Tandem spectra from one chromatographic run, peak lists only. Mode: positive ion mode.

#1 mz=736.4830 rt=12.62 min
736.4911 999
674.5113 24
285.2867 22
654.9327 20
293.2195 17
673.2123 16
207.0637 15
556.0299 15
670.2722 13
696.9558 13
480.8978 12
678.1142 12
175.1396 12
607.2449 11
159.0888 10
654.3530 10
728.7149 10
527.3268 9
566.7981 9
594.5022 9
685.0350 9
455.2771 8

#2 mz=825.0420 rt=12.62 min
825.0458 999
558.8049 33
655.4162 26
688.3806 21
735.7308 21
736.9828 20
281.0948 19
380.7633 19
483.1874 18
542.3237 18
722.4389 18
536.8701 16
780.5336 16

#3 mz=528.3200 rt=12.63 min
445.7939 999
126.0904 719
136.0852 719
343.2492 684
415.3184 613
372.2316 578
373.8097 578
372.1850 561
487.3148 543
146.1059 526
479.2951 456
383.2412 438
496.9533 438
151.0976 421
184.1095 421
321.7691 421
397.1970 421
172.1300 403
261.1453 403
273.1092 386
158.9176 368
337.2163 368

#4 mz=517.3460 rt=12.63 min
513.3420 999
281.0536 453
355.2807 453
341.3014 421
384.9766 406
291.0636 390
386.7605 390
267.1263 359
407.1380 359
303.2300 328
251.0564 312
460.4069 312
147.0703 281
169.9821 281
171.0615 281
214.8790 281
339.1918 281
420.2823 281
483.3048 281

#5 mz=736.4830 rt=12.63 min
736.4908 999
648.4102 39
561.6855 34
592.3911 21
468.5467 19
628.1003 17
486.3886 16
329.1308 15
672.6405 14
444.2689 13
205.1461 12
420.4390 11
648.8344 10
718.4617 10
719.9490 10
722.5330 10
306.1241 10
531.7468 10
534.3257 10
606.8476 10
715.1049 10
463.2040 9

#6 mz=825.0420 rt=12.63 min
825.0450 999
780.7401 34
695.8745 30
233.1558 30
470.1745 27
427.8458 26
506.0967 25
695.8964 25
700.4080 25
297.2222 24
693.4590 23
423.2449 22
701.0175 22
785.0366 22
462.2628 20
481.2007 19
810.3291 19
653.9353 18
564.8959 18
153.1192 17
526.8107 17
633.1548 17

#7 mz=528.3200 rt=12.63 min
510.4640 999
510.4429 798
488.3134 625
511.4518 615
511.4767 471
355.1911 433
445.2818 404
269.0592 365
443.3464 289
259.0990 279
247.0318 260
374.3602 260
509.1458 250
126.0884 240
373.1439 240
487.3093 240
204.1078 231
306.2798 231
373.7969 231
340.2755 202
303.1956 192
404.3870 192

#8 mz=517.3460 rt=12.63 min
150.0740 999
196.1461 787
411.2724 615
190.0921 538
250.1761 538
421.2537 538
499.4285 538
221.2326 519
281.0547 519
476.3797 519
202.9087 500
237.0302 461
277.1672 461
332.2002 461
414.9667 461
341.0219 442
477.2891 442
133.1010 423
217.0830 403
243.1135 403
272.1274 403
208.0985 384

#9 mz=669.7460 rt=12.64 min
669.7549 999
641.4308 83
312.2972 38
607.5198 36
301.0775 34
354.2333 34
394.9821 30
440.2415 30
641.9233 29
170.1255 28
625.4792 28
524.5729 27
282.1901 26
115.0795 24
629.0113 24
276.1588 23
166.0912 22
629.2388 22
653.6471 22
266.9614 21
330.7641 21

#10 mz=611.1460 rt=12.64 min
355.0905 999
461.2886 666
356.0542 613
281.2495 578
567.3998 543
355.0495 508
570.3607 491
117.0939 473
89.0573 456
585.0338 421
221.0785 403
177.0515 386
368.2955 386
372.0982 386
185.1304 368
258.8186 368
266.9903 368
422.2492 368
537.3159 368
566.3803 368
111.0796 351
321.2731 351

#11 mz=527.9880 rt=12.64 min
527.9910 999
500.2813 399
301.1482 344
510.4375 344
182.8929 297
206.0955 282
298.2378 266
488.3100 258
287.1296 219
269.0385 196
375.1845 196
126.0923 188
189.0223 188
488.4050 172
437.3003 164
482.4685 164
510.4674 164
289.9316 156
383.2192 156
456.2563 156
133.0800 149
90.0597 141

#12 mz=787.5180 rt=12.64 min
787.5230 999
465.3638 65
758.5253 35
356.1063 30
778.9964 30
640.4279 26
664.9116 25
694.2991 25
700.9529 25
678.3936 24
725.4709 24
729.5024 24
508.7614 23
144.0751 21
302.2089 21
563.3922 21
749.1171 21
547.3391 20
173.1174 19
205.0840 19
350.1231 19
396.9586 19

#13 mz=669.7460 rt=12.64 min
641.4231 999
127.1168 635
642.0681 545
101.1026 421
567.5391 338
384.3282 248
549.2521 215
557.1937 206
630.8308 206
636.8645 206
519.0914 198
642.4486 198
87.0465 190
256.9384 190
650.7292 190
354.6503 182
238.1392 173
142.0721 165
583.1937 165
610.9471 165
641.9565 165
647.4341 165

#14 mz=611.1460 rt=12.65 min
421.3344 999
234.1967 783
485.3991 566
355.0591 556
355.0764 546
429.8885 546
357.0922 443
356.0904 391
377.2052 391
341.0253 350
594.5306 350
580.2956 309
457.3274 288
541.9000 288
600.8715 288
81.0313 278
129.0961 268
220.2720 268
107.9669 257
221.0795 257
429.0873 257
571.5515 257

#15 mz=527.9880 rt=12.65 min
500.2842 999
460.1090 816
385.3935 699
156.0931 549
486.3022 482
110.0964 449
367.0960 449
381.2669 416
205.0977 383
427.3290 383
446.7378 383
225.1018 366
234.2010 366
374.1048 366
140.0652 350
335.1282 350
488.3752 350
511.4541 350
275.0892 333
434.9452 333
442.3442 333
488.3351 333

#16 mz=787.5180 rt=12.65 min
787.5199 999
545.0528 52
702.4364 36
525.1508 29
657.2764 27
507.3333 25
619.0355 25
338.2499 24
591.1610 23
705.9911 23
749.1452 23
358.1712 22
773.5891 22
337.0234 21
345.1168 21
629.4432 20
117.0949 19
147.1007 19
752.5297 19
706.4132 18
415.2308 17
519.2586 17

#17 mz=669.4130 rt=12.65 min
641.9313 999
641.4385 479
485.4193 364
177.1166 245
386.8362 213
641.4115 213
448.3094 203
303.8210 198
605.3241 198
89.0657 193
364.2975 177
212.0890 172
385.3516 161
650.9146 146
531.3142 140
624.3784 140
215.1457 130
377.2189 130
623.3575 130
667.6305 125
311.1634 120
626.5377 120

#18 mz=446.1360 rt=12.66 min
341.0176 999
342.0231 800
266.2029 376
343.0258 326
265.1364 290
343.0122 264
360.3206 235
405.2985 231
147.0672 226
374.1733 193
290.2208 183
245.0883 177
405.2657 161
132.9860 150
356.0500 145
194.1176 140
224.0547 140
281.2115 140
298.9085 140
223.0753 134
324.9943 134
151.1480 129

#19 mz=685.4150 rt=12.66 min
118.0966 999
59.0509 970
377.4057 594
511.2043 594
607.7040 478
526.0881 420
485.3053 376
636.0684 347
550.3540 333
342.0179 319
479.2324 319
643.4051 304
668.4369 304
669.4602 304
72.0845 290
275.1327 290
359.2262 290
638.3555 290
643.3112 290
679.4906 290
117.0910 275
225.9367 275

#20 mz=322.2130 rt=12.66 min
281.0536 999
265.0187 290
95.0865 109
168.0866 104
265.0363 104
250.1687 98
266.0169 94
195.1046 90
282.0488 87
106.0660 75
161.1049 68
222.9164 66
172.8608 64
159.1237 60
96.0857 58
282.2138 55
221.1190 53
224.2319 53
305.2256 51
165.1584 49
248.9860 47
175.1215 45

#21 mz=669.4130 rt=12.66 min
641.9225 999
641.4252 578
117.0971 436
612.9973 353
648.3690 338
559.3240 300
377.2238 270
376.2166 263
650.4150 233
565.3729 225
549.6238 210
642.0574 210
568.9679 203
144.0796 188
399.2852 188
501.3440 165
664.7988 165
276.1564 158
343.1408 158
399.0935 158
666.4285 158

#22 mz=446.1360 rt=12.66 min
342.0214 999
341.1517 463
208.0352 440
343.0040 440
147.0669 426
73.0463 371
341.0121 363
124.1301 347
207.0272 324
342.0377 294
369.4308 247
406.3456 224
325.9831 216
107.9702 185
148.0568 178
225.8813 178
326.9831 178
259.1408 170
343.0262 170
147.0602 168
281.0513 162
341.0267 162

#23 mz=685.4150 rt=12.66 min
436.8006 999
137.0471 832
368.0582 681
589.3858 620
576.8950 605
155.1860 454
170.1222 454
672.6797 454
91.0670 409
589.4050 394
117.0927 378
233.1772 378
459.2898 378
292.1232 363
223.1214 348
133.0871 318
444.3278 318
522.3010 318
297.2118 303
567.3809 303
607.3518 303
641.9376 303

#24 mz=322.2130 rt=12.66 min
281.0524 999
265.0244 454
123.1213 275
235.1341 243
95.0864 199
122.9845 195
79.0549 191
83.0894 179
107.0832 179
282.0602 176
195.1439 171
121.1037 163
222.1191 159
82.0734 143
85.1025 135
137.0224 131
81.0706 123
99.0437 115
112.0781 115
267.2973 111
183.1232 107
151.1442 104

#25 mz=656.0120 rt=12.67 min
429.1117 999
507.2396 911
526.4427 588
541.5079 529
151.0404 485
203.1603 485
566.9213 485
442.7373 441
558.0016 411
588.2053 382
507.3557 352
596.5543 352
226.9743 338
255.1517 338
574.9886 338
133.0834 323
550.5023 323
369.0338 308
422.0151 308
471.2248 308

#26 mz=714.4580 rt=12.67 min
643.6236 999
291.1922 468
600.7563 468
641.4658 468
641.9424 422
641.4238 406
107.0851 390
495.0870 390
546.3209 390
641.9223 390
164.0018 375
248.9574 375
219.0372 344
688.8937 344
191.9985 328
233.1852 328
251.1758 328
652.4354 328
145.0604 312
173.1127 312
189.1524 312
200.0276 312

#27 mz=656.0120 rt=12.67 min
189.1109 999
621.6472 716
414.0070 656
328.2408 597
126.1454 522
630.0475 492
404.2817 477
340.1410 462
268.9196 432
111.1134 402
124.0784 373
559.4437 343
337.1775 313
537.7759 313
610.4575 313
612.4240 313
210.1187 298
268.9452 298
332.2123 298
347.0931 298
383.1100 298
483.2935 298

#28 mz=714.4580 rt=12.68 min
547.3539 999
614.2180 452
117.0902 373
186.1270 365
175.1649 357
685.4170 309
662.4571 294
266.1797 278
631.1586 246
283.1876 206
626.7203 198
293.1887 190
353.2129 190
546.3414 190
606.0112 190
641.3662 190
641.4232 190
375.2330 182
433.2537 182
508.3919 182
253.1560 174
408.3501 174

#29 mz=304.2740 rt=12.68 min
122.1059 999
277.1123 813
109.1034 735
274.1693 680
91.0555 489
112.1158 428
260.1419 406
79.0543 388
121.1091 373
87.8629 329
110.1091 329
287.1800 307
135.1120 296
260.1337 285
124.1197 263
159.1139 263
177.0609 263
290.1759 263
95.0865 242
124.0388 242
291.1160 242
81.0639 231

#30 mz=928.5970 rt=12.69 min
928.5894 999
641.4426 27
663.0042 9
776.1245 9
756.9438 8
117.0939 8
391.2048 8
649.4304 8
734.8629 7
886.0470 7
921.2159 7
164.9143 7
597.3725 7
365.1855 6
844.5554 6
857.5311 6
893.6240 6
339.2835 6
133.0863 5
791.1632 5

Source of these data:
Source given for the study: cover crops
Preparation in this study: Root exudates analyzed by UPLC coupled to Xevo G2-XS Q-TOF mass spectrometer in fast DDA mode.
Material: root exudate
Project: CoverCrop RootExudates LCMS/MS DDA
